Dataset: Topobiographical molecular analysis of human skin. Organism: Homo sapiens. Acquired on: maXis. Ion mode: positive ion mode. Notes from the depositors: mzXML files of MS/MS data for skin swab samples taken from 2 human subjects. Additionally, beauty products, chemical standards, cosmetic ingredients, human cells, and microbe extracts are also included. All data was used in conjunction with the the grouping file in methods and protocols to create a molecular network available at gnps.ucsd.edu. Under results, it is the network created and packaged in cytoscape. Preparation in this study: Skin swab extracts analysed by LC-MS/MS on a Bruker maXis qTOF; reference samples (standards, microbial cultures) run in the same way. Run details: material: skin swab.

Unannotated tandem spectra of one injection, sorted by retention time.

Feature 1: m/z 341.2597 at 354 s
Vs [above 50% of base peak] at m/z 163.075.
S [20-50%] at m/z 105.033.
M [5-20%] at m/z 93.068 138.090 145.017 164.078 165.092 296.294 323.259 339.344.
W [below 5%] at m/z 106.086 111.043 112.110 162.971 164.990 181.093 295.203 301.221 330.939.

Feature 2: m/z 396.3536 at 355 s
Vs [above 50% of base peak] at m/z 239.148 379.306.
S [20-50%] at m/z 133.085 380.311.
M [5-20%] at m/z 115.086 131.071 134.092 141.164 151.097 155.103 177.113 185.191 221.139 229.219 240.151 273.254 325.200 327.210 357.136 381.303.
W [below 5%] at m/z 166.092 235.174.

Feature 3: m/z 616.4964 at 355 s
Vs [above 50% of base peak] at m/z 599.435.
S [20-50%] at m/z 229.216 600.440.
M [5-20%] at m/z 117.093 133.087 134.091 177.110 185.189 221.139 230.218 265.160 273.238 317.264 353.223 376.686 449.339 459.279 555.401 601.451 603.578 610.947 613.288.

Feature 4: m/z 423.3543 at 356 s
Vs [above 50% of base peak] at m/z 322.309.
S [20-50%] at m/z 323.316.
M [5-20%] at m/z 133.086 141.165 177.112 195.122 229.216 283.174 284.177.
W [below 5%] at m/z 109.103 134.087 185.191 186.194 189.042 273.243.

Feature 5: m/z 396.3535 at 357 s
Vs [above 50% of base peak] at m/z 239.147 379.304.
S [20-50%] at m/z 133.086 380.308.
M [5-20%] at m/z 151.098 177.112 185.187 195.121 221.141 229.216 240.153 273.239 381.313.
W [below 5%] at m/z 152.105 230.219 381.047.

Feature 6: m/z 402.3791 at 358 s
Vs [above 50% of base peak] at m/z 283.263.
M [5-20%] at m/z 98.061 133.082 136.120 151.040 218.002 237.151 239.233 284.270 285.264 337.139 344.173 355.145 357.756 360.144 373.165 383.122 383.251 400.357.
W [below 5%] at m/z 339.131 357.131.

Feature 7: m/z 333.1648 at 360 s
Vs [above 50% of base peak] at m/z 149.061.
S [20-50%] at m/z 253.214.
M [5-20%] at m/z 92.060 105.034 136.110 137.131 165.112 182.122 203.101 226.221 227.206 236.010 254.213 296.225 308.885 312.325 313.185 313.329 319.282 330.340 331.197 331.334.

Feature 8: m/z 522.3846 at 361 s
Vs [above 50% of base peak] at m/z 124.999 184.074.
S [20-50%] at m/z 104.107 125.100 133.086 167.093 504.354 505.349 511.309 520.383.
M [5-20%] at m/z 117.088 120.966 121.066 151.158 188.105 209.074 236.239 281.224 366.880 370.250 386.226 442.479.

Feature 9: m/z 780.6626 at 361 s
Vs [above 50% of base peak] at m/z 255.228 350.174 471.312 649.265 778.560.
S [20-50%] at m/z 105.073 110.102 116.107 177.121 243.112 321.706 336.236 349.003 356.156 362.101 381.233 421.183 471.223 511.306 635.398 715.909 763.459.

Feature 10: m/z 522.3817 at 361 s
Vs [above 50% of base peak] at m/z 104.108 133.088 184.074 504.342 517.409.
S [20-50%] at m/z 113.129 176.098 177.111 192.168 199.134 201.167 210.122 213.119 255.177 271.730 298.172 320.175 381.820 469.856 477.346 520.332 520.863.

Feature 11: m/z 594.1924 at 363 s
Vs [above 50% of base peak] at m/z 577.134.
S [20-50%] at m/z 149.022 578.134.
M [5-20%] at m/z 121.027 131.054 133.087 151.055 159.138 177.126 188.116 193.050 204.162 219.065 233.164 283.027 327.196 341.061 385.094 386.098 418.104 581.285 588.929.

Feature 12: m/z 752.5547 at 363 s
Vs [above 50% of base peak] at m/z 163.072 366.144 735.497 736.474.
S [20-50%] at m/z 91.054 93.071 107.084 133.103 134.089 145.104 159.086 193.067 231.121 249.191 260.034 309.276 320.324 321.243 365.138 401.722 409.230 445.097.

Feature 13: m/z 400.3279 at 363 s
Vs [above 50% of base peak] at m/z 271.154.
S [20-50%] at m/z 163.076 383.281.
M [5-20%] at m/z 105.033 121.064 164.077 165.090 177.116 203.126 209.119 226.218 272.157 277.216 283.263 384.283.
W [below 5%] at m/z 133.087.

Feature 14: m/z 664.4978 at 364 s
Vs [above 50% of base peak] at m/z 365.136.
S [20-50%] at m/z 366.144 647.434 648.437.
M [5-20%] at m/z 121.063 133.087 137.061 190.126 221.136 227.200 233.072 233.187 253.139 281.180 300.180 309.281 338.242 367.144 488.359 603.295 649.440 661.356.

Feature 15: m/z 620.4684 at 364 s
Vs [above 50% of base peak] at m/z 603.410.
S [20-50%] at m/z 129.074 135.041 147.076 149.094 175.102 177.117 193.052 277.222 294.317 303.140 309.286 310.287 312.224 321.238 365.134 471.305 483.376 485.310 524.832 559.355 577.130.

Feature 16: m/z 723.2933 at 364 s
Vs [above 50% of base peak] at m/z 381.111.
M [5-20%] at m/z 309.277 382.112 383.111.
W [below 5%] at m/z 379.152.

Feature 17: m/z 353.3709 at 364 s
Vs [above 50% of base peak] at m/z 163.075 227.127 309.326.
S [20-50%] at m/z 97.078 105.034 111.094 112.101 124.077 125.110 139.124 169.134 181.165 183.145 209.200 211.179 239.208 281.295 307.309 325.319 331.304 335.218.
M [5-20%] at m/z 114.114.

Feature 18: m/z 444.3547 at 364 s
Vs [above 50% of base peak] at m/z 315.180 427.305.
S [20-50%] at m/z 428.307.
M [5-20%] at m/z 91.048 102.064 105.034 133.086 155.143 165.091 174.958 177.110 209.115 210.122 212.988 277.216 311.054 316.185 321.242 324.333 340.656 362.294 429.313.

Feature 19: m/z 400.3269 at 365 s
Vs [above 50% of base peak] at m/z 271.154.
S [20-50%] at m/z 272.156 383.281.
M [5-20%] at m/z 103.039 105.034 129.070 133.089 163.075 164.082 165.092 170.111 177.118 209.113 226.215 227.136 237.161 253.135 277.212 281.167 283.268 342.202 382.251.

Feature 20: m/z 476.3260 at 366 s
Vs [above 50% of base peak] at m/z 191.106.
M [5-20%] at m/z 135.080 173.096 192.109 253.141 309.204 323.168.
W [below 5%] at m/z 221.136 279.147 422.404.

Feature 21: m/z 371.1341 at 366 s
Vs [above 50% of base peak] at m/z 105.034 163.075 283.265.
S [20-50%] at m/z 310.312.
M [5-20%] at m/z 106.037 120.102 164.077 195.009 235.018 259.255 266.265 268.257 284.272 291.244 293.038 310.095 315.994 344.808 353.261 368.136 368.349 369.119.

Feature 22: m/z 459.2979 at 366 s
Vs [above 50% of base peak] at m/z 191.107.
S [20-50%] at m/z 135.080 192.111 309.208 323.164.
M [5-20%] at m/z 95.050 105.033 107.051 163.074 164.079 173.097 175.107 209.123 235.136 253.142 311.054 322.313 338.045 414.076 416.082 436.232 457.324.

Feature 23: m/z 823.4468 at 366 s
Vs [above 50% of base peak] at m/z 481.257.
S [20-50%] at m/z 365.140 482.259.
M [5-20%] at m/z 247.065 284.331 309.280 366.140 397.240 430.971 483.265 511.212 814.057.
W [below 5%] at m/z 111.083 119.086 201.100 227.134 315.171 326.341 421.244 479.272 605.225 804.579.

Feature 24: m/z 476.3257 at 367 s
Vs [above 50% of base peak] at m/z 191.106.
S [20-50%] at m/z 135.080 309.206.
M [5-20%] at m/z 107.047 117.068 132.106 133.096 163.079 173.097 192.106 235.114 253.142 271.743 310.215 323.160 324.165 362.745 406.165 457.287 473.270.
W [below 5%] at m/z 123.081 474.236.

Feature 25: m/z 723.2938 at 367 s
Vs [above 50% of base peak] at m/z 381.109.
S [20-50%] at m/z 382.113.
M [5-20%] at m/z 227.201 365.139 383.110.

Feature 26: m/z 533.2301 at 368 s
Vs [above 50% of base peak] at m/z 362.127.
M [5-20%] at m/z 105.033 163.076 363.129 364.123 381.097 399.110 503.135 504.143.

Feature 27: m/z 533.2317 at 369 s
Vs [above 50% of base peak] at m/z 362.128.
M [5-20%] at m/z 105.033 106.034 163.077 363.134 381.099 399.109 503.139 504.137 531.323.
W [below 5%] at m/z 364.127.

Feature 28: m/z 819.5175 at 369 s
Vs [above 50% of base peak] at m/z 421.231.
S [20-50%] at m/z 321.144 422.236.
M [5-20%] at m/z 93.070 102.948 146.978 163.083 172.957 209.086 291.227 315.122 365.132 366.142 386.136 400.254 479.269 488.263 549.763 578.982 608.787 789.441 812.997.

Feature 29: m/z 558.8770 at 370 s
Vs [above 50% of base peak] at m/z 227.201 556.369 556.873.
S [20-50%] at m/z 228.204 547.857 548.356 550.333 557.369.
M [5-20%] at m/z 133.087 152.122 156.101 157.091 213.111 221.145 255.231 261.234 426.254 459.813 527.334 548.862 550.840 552.904.

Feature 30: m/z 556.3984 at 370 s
Vs [above 50% of base peak] at m/z 227.200.
S [20-50%] at m/z 547.856.
M [5-20%] at m/z 99.046 105.026 121.106 133.088 160.103 196.085 201.134 228.205 229.211 303.850 365.224 463.260 475.285 548.363 548.857 550.328 550.846 551.346 554.359 554.448.

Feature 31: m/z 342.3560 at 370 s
Vs [above 50% of base peak] at m/z 163.076.
S [20-50%] at m/z 105.034 324.324.
M [5-20%] at m/z 106.037 164.079 325.330 340.356.

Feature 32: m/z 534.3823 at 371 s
Vs [above 50% of base peak] at m/z 227.200.
S [20-50%] at m/z 228.200 525.842 526.344 528.325.
M [5-20%] at m/z 109.103 131.067 151.096 171.095 189.105 219.119 230.218 248.104 373.263 409.257 437.236 526.846 527.341 528.824 531.360 531.756 531.851.

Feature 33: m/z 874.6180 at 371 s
Vs [above 50% of base peak] at m/z 227.201.
M [5-20%] at m/z 228.204 857.546 859.559.
W [below 5%] at m/z 229.207 858.558.

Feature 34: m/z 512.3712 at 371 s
Vs [above 50% of base peak] at m/z 227.201.
S [20-50%] at m/z 228.203 503.828 504.331 506.308.
M [5-20%] at m/z 123.078 133.086 184.075 233.196 331.168 415.219 479.257 504.514 504.834 505.333 506.815 510.343 510.408.
W [below 5%] at m/z 117.094 255.235 303.141 496.304.

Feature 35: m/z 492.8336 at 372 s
Vs [above 50% of base peak] at m/z 227.201.
S [20-50%] at m/z 228.203 481.819 482.317 484.295 490.329.
M [5-20%] at m/z 99.043 111.041 482.820 484.798 485.291 487.692 490.834 491.331.
W [below 5%] at m/z 260.108 261.132 437.349.

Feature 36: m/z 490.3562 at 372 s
Vs [above 50% of base peak] at m/z 227.201.
S [20-50%] at m/z 228.204 481.817 482.317.
M [5-20%] at m/z 99.045 285.172 365.229 479.821 484.291 484.796 485.298 487.328.
W [below 5%] at m/z 134.096 157.121 204.080 216.083 229.206 283.218 411.165 443.287 473.367 488.342.

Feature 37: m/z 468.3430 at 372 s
Vs [above 50% of base peak] at m/z 227.201.
S [20-50%] at m/z 459.802 462.282.
M [5-20%] at m/z 188.102 228.202 238.141 255.230 297.296 313.219 346.183 435.212 460.305 460.806 462.782 463.283 465.309 465.861.
W [below 5%] at m/z 95.082 177.107 233.193 324.780 389.919.

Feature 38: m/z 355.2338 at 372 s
Vs [above 50% of base peak] at m/z 107.070.
M [5-20%] at m/z 108.076 109.101 114.099 125.103 137.136 139.150 187.027 211.135 221.195 227.130 227.176 247.085 261.054 265.247 273.046 275.257 312.069 318.320 344.217 347.230 353.355.

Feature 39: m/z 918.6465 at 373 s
Vs [above 50% of base peak] at m/z 227.201 677.976 789.990.
S [20-50%] at m/z 247.933 250.912 321.930 453.950 565.965 657.968.
M [5-20%] at m/z 155.984 228.203 229.921 319.936 339.939 341.937 431.950 433.946 543.964 545.964 563.970 678.973 790.991.

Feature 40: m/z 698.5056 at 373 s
Vs [above 50% of base peak] at m/z 227.201.
S [20-50%] at m/z 681.447.
M [5-20%] at m/z 133.084 228.204 586.011 682.443 683.451 694.490.
W [below 5%] at m/z 155.070 229.210 238.208 261.138 306.166 342.258 343.152 404.664 419.308 695.475.

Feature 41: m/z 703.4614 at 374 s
Vs [above 50% of base peak] at m/z 133.082 153.016 190.120 225.152 228.201 261.174 267.132 269.177 287.193 313.142 331.217 367.177 389.341 405.268 488.201 489.190 502.038 503.242 665.428 700.008 701.544.
S [20-50%] at m/z 185.161.

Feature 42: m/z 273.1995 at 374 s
Vs [above 50% of base peak] at m/z 225.126 255.173.
S [20-50%] at m/z 142.076 182.106 197.131 198.140 256.173.
M [5-20%] at m/z 103.075 105.069 107.082 127.076 128.061 129.071 148.966 151.153 155.086 176.117 181.101 211.106 211.227 227.191 271.186.

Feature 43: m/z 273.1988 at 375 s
Vs [above 50% of base peak] at m/z 197.132 225.129 255.174.
S [20-50%] at m/z 115.052 142.078 167.139 191.774 212.152 256.178 260.085.
M [5-20%] at m/z 95.084 109.103 137.129 141.073 153.075 157.101 158.960 183.030 224.117 239.228 241.157 269.039.

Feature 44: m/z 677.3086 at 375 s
Vs [above 50% of base peak] at m/z 365.136.
S [20-50%] at m/z 366.139.
M [5-20%] at m/z 335.121 367.142 382.819 634.471 674.504 675.448 675.510.
W [below 5%] at m/z 365.274.

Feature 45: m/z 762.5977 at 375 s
Vs [above 50% of base peak] at m/z 745.536.
S [20-50%] at m/z 133.088 177.112 184.075 186.131 205.083 243.233 251.169 255.231 287.257 335.127 385.219 389.225 445.730 453.170 468.353 470.878 738.965 746.530 757.444 760.559 760.950.

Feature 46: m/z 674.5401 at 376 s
Vs [above 50% of base peak] at m/z 365.134 657.476.
S [20-50%] at m/z 133.086 177.113 255.235 366.137 658.484.
M [5-20%] at m/z 109.101 117.092 155.183 206.147 221.141 265.164 287.257 343.159 349.181 367.196 397.239 415.259 525.397 614.460 671.414.

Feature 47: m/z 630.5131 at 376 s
Vs [above 50% of base peak] at m/z 613.455.
S [20-50%] at m/z 133.087 255.233 335.131 614.455.
M [5-20%] at m/z 97.011 117.091 221.139 243.230 287.256 303.227 303.766 331.280 353.220 360.799 404.838 416.362 459.277 460.280 509.563 513.390 525.407.

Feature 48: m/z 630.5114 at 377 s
Vs [above 50% of base peak] at m/z 613.451.
S [20-50%] at m/z 133.085 243.233 255.233 614.455.
M [5-20%] at m/z 89.060 177.112 209.189 221.138 265.169 281.757 287.258 288.249 309.194 317.174 337.113 382.817 459.277 525.382 597.359 615.460 625.843.

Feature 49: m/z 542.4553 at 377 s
Vs [above 50% of base peak] at m/z 525.402.
S [20-50%] at m/z 133.085 177.113 243.231 526.400.
M [5-20%] at m/z 117.092 156.183 178.116 200.209 221.145 222.142 255.227 265.166 287.261 309.196 331.291 371.225 372.231 437.210 481.378 527.400 539.342.

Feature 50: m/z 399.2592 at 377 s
Vs [above 50% of base peak] at m/z 151.095 319.285.
S [20-50%] at m/z 133.086 213.219 320.288.
M [5-20%] at m/z 99.048 101.062 103.039 105.073 118.084 124.992 137.096 163.072 173.135 201.125 206.958 227.196 260.159 310.311 338.343 365.286 384.337.

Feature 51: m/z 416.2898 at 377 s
Vs [above 50% of base peak] at m/z 319.283.
S [20-50%] at m/z 133.085 151.097 351.152.
M [5-20%] at m/z 99.056 198.184 216.183 227.224 246.905 255.229 257.244 258.261 278.729 313.324 321.286 369.158 373.305 387.173 394.210 397.311 401.156 401.217.

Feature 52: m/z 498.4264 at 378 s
Vs [above 50% of base peak] at m/z 481.372.
S [20-50%] at m/z 133.086 327.202 482.375.
M [5-20%] at m/z 134.090 177.112 199.206 221.136 243.232 265.164 287.258 328.204.
W [below 5%] at m/z 309.190 437.343.

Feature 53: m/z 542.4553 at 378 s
Vs [above 50% of base peak] at m/z 525.398.
S [20-50%] at m/z 526.404.
M [5-20%] at m/z 117.090 133.086 134.090 155.182 177.114 199.207 221.137 243.233 244.234 265.165 283.173 287.261 301.144 327.208 338.791 353.221 371.227 507.497 527.405 540.844.

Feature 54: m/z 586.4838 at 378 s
Vs [above 50% of base peak] at m/z 569.425.
S [20-50%] at m/z 133.084 135.101 141.096 177.113 206.132 211.211 221.139 243.230 255.228 265.166 287.258 307.227 338.783 339.702 570.423 579.403.
M [5-20%] at m/z 229.146 309.276 377.211 416.366 435.738.

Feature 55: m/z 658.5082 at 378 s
Vs [above 50% of base peak] at m/z 227.200.
S [20-50%] at m/z 228.204 383.202 641.447.
M [5-20%] at m/z 198.089 255.228 309.184 309.279 310.281 327.250 349.181 359.274 384.206 627.409 642.450 654.916 656.490.
W [below 5%] at m/z 133.085 157.127 305.161 446.285 447.334.

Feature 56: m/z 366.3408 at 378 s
Vs [above 50% of base peak] at m/z 195.122 349.294.
S [20-50%] at m/z 133.086 243.232 350.297.
M [5-20%] at m/z 83.922 89.065 105.067 176.951 177.110 178.119 183.068 196.128 244.239 274.193 287.260 305.270 327.200 345.209 351.295.
W [below 5%] at m/z 112.118 328.199.

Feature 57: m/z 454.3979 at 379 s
Vs [above 50% of base peak] at m/z 437.347.
S [20-50%] at m/z 283.174 369.162 438.351.
M [5-20%] at m/z 133.086 151.095 177.112 195.125 221.137 227.202 243.232 287.258 351.154 370.161 387.170 439.353.
W [below 5%] at m/z 199.204 239.149 244.235 284.173.

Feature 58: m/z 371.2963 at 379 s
Vs [above 50% of base peak] at m/z 369.383.
M [5-20%] at m/z 102.088 149.060 153.129 227.023 267.180 281.254 308.183 324.327 328.366 330.072 346.215 351.148 354.305 355.281 368.405 369.145.
W [below 5%] at m/z 107.071 118.086 147.117 153.090 236.102.

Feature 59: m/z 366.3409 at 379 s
Vs [above 50% of base peak] at m/z 195.122 349.292.
S [20-50%] at m/z 133.087 196.123 350.297.
M [5-20%] at m/z 105.071 125.096 129.070 143.106 151.094 155.179 156.183 160.045 199.055 199.097 243.232 291.189 324.327 327.204 328.251 345.208 364.312.

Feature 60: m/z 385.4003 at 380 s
Vs [above 50% of base peak] at m/z 324.326.
S [20-50%] at m/z 325.329 383.203.
M [5-20%] at m/z 99.070 109.099 123.116 149.045 191.108 302.697 357.252.
W [below 5%] at m/z 132.995 163.070 195.134 235.223 267.237 272.231 327.128 383.282 383.394.
